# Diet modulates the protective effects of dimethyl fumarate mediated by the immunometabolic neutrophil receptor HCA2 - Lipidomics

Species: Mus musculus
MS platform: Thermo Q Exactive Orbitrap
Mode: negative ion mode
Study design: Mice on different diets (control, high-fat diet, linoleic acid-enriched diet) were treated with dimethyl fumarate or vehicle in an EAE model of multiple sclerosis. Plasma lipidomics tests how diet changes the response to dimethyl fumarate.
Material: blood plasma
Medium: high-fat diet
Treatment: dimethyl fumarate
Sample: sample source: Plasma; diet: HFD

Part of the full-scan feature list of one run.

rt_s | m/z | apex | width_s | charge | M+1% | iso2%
1446 | 704.430 | 1.7e5 | 6 | - | - | -
1446 | 658.396 | 1.3e5 | 6 | - | - | -
1446 | 666.369 | 9.5e4 | 6 | 1 | 24 | 60
1446 | 687.430 | 8.4e4 | 7 | - | - | -
1446 | 649.370 | 7.4e4 | 7 | - | - | -
1446 | 733.464 | 6.6e4 | 6 | - | - | -
1446 | 1192.990 | 5.9e4 | 27 | - | - | -
1446 | 761.495 | 5.6e4 | 6 | - | - | -
1446 | 1249.050 | 5.2e4 | 62 | 1 | 73 | 43
1446 | 1277.082 | 4.7e4 | 53 | - | - | -
1446 | 1126.897 | 4.7e4 | 36 | 1 | 76 | 53
1446 | 1155.932 | 4.0e4 | 12 | 1 | 78 | -
1446 | 672.412 | 3.7e4 | 17 | - | - | -
1446 | 789.527 | 3.7e4 | 10 | - | - | -
1446 | 756.505 | 3.5e4 | 10 | - | - | -
1446 | 718.482 | 3.3e4 | 7 | - | - | -
1446 | 1445.266 | 3.3e4 | 12 | 1 | 59 | -
1446 | 817.558 | 3.2e4 | 7 | - | - | -
1446 | 1211.995 | 3.2e4 | 191 | - | - | -
1446 | 1418.243 | 3.2e4 | 92 | - | - | -
1459 | 867.858 | 3.8e4 | 64 | - | - | -
1460 | 930.835 | 3.9e4 | 319 | - | - | -
1460 | 1044.837 | 3.6e4 | 55 | - | - | -
1469 | 962.834 | 4.0e4 | 62 | - | - | -
1474 | 1272.761 | 3.5e4 | 135 | - | - | -
1475 | 1003.835 | 3.2e4 | 115 | - | - | -
1494 | 1027.836 | 3.5e4 | 235 | - | - | -
1502 | 828.853 | 4.2e4 | 11 | - | - | -
1502 | 1133.804 | 4.0e4 | 14 | - | - | -
1504 | 1221.019 | 5.1e4 | 99 | - | - | -
1504 | 1201.790 | 3.6e4 | 47 | 1 | 69 | -
1514 | 1030.822 | 3.5e4 | 207 | - | - | -
1533 | 1210.993 | 3.6e4 | 97 | - | - | -
1535 | 1154.930 | 3.6e4 | 149 | - | - | -
1538 | 1182.961 | 3.7e4 | 66 | - | - | -
1539 | 1486.752 | 3.6e4 | 191 | - | - | -
1545 | 634.889 | 4.4e4 | 29 | - | - | -
1547 | 1278.085 | 4.2e4 | 151 | - | - | -
1548 | 1137.929 | 4.2e4 | 167 | - | - | -
1551 | 1204.774 | 4.6e4 | 162 | - | - | -
1551 | 1147.818 | 3.7e4 | 160 | - | - | -
1552 | 1098.806 | 3.5e4 | 74 | - | - | -
1554 | 1003.833 | 4.0e4 | 35 | - | - | -
1557 | 1150.800 | 3.4e4 | 178 | - | - | -
1573 | 634.889 | 4.4e4 | 8 | - | - | -
1575 | 566.901 | 3.8e4 | 44 | - | - | -
1576 | 702.877 | 3.2e4 | 13 | - | - | -
1584 | 1165.955 | 6.9e4 | 15 | 1 | 29 | -
1584 | 1305.113 | 3.3e4 | 87 | - | - | -
1585 | 1136.924 | 5.8e4 | 19 | - | - | -
1587 | 694.400 | 5.6e4 | 87 | 1 | 43 | -
1587 | 667.372 | 3.4e4 | 91 | - | - | -
1587 | 716.462 | 3.3e4 | 26 | - | - | -
1590 | 634.889 | 3.9e4 | 18 | - | - | -
1592 | 1013.816 | 4.7e4 | 452 | - | - | -
1596 | 1217.777 | 3.5e4 | 153 | - | - | -
1607 | 1136.786 | 5.2e4 | 66 | - | - | -
1609 | 943.860 | 4.6e4 | 142 | - | - | -
1609 | 969.840 | 4.2e4 | 22 | - | - | -
1609 | 935.845 | 3.6e4 | 15 | - | - | -
1609 | 1239.021 | 3.6e4 | 99 | - | - | -
1609 | 1554.736 | 3.3e4 | 43 | - | - | -
1610 | 1193.991 | 4.6e4 | 14 | - | - | -
1610 | 1222.021 | 4.3e4 | 44 | 1 | 61 | -
1612 | 1364.793 | 3.2e4 | 12 | - | - | -
1619 | 1340.748 | 3.6e4 | 354 | - | - | -
1626 | 1134.795 | 3.7e4 | 69 | - | - | -
1626 | 855.835 | 3.4e4 | 29 | - | - | -
1632 | 719.860 | 3.9e4 | 66 | - | - | -
1640 | 566.901 | 4.0e4 | 4 | - | - | -
1640 | 634.889 | 3.3e4 | 15 | - | - | -
1643 | 1133.805 | 3.9e4 | 8 | - | - | -
1648 | 1296.805 | 3.7e4 | 161 | - | - | -
1652 | 1183.962 | 3.4e4 | 119 | - | - | -
1654 | 844.585 | 4.4e4 | 12 | - | - | -
1655 | 1164.957 | 5.9e4 | 39 | - | - | -
1660 | 1326.734 | 3.2e4 | 89 | - | - | -
1662 | 634.889 | 3.2e4 | 16 | - | - | -
1664 | 1149.790 | 3.5e4 | 510 | - | - | -
1666 | 1066.808 | 3.6e4 | 229 | - | - | -
1669 | 1030.820 | 3.3e4 | 144 | - | - | -
1674 | 1003.833 | 3.9e4 | 39 | - | - | -
1674 | 1306.114 | 3.6e4 | 12 | - | - | -
1674 | 1269.772 | 3.4e4 | 74 | 1 | 79 | -
1675 | 888.599 | 4.0e4 | 39 | - | - | -
1679 | 1258.744 | 3.4e4 | 430 | - | - | -
1683 | 634.889 | 3.4e4 | 20 | - | - | -
1692 | 640.334 | 3.2e4 | 80 | - | - | -
1697 | 1133.802 | 3.9e4 | 116 | - | - | -
1697 | 719.860 | 3.2e4 | 41 | - | - | -
1698 | 833.864 | 4.4e4 | 15 | - | - | -
1705 | 702.877 | 3.3e4 | 7 | - | - | -
1714 | 997.831 | 5.2e4 | 619 | - | - | -
1717 | 1540.718 | 3.2e4 | 9 | - | - | -
1718 | 790.522 | 3.6e4 | 15 | - | - | -
1737 | 1037.826 | 3.6e4 | 38 | - | - | -
1743 | 1095.818 | 3.4e4 | 46 | - | - | -
1747 | 1215.802 | 3.4e4 | 72 | - | - | -
1751 | 1296.805 | 3.1e4 | 69 | - | - | -
1760 | 1147.817 | 3.7e4 | 27 | - | - | -
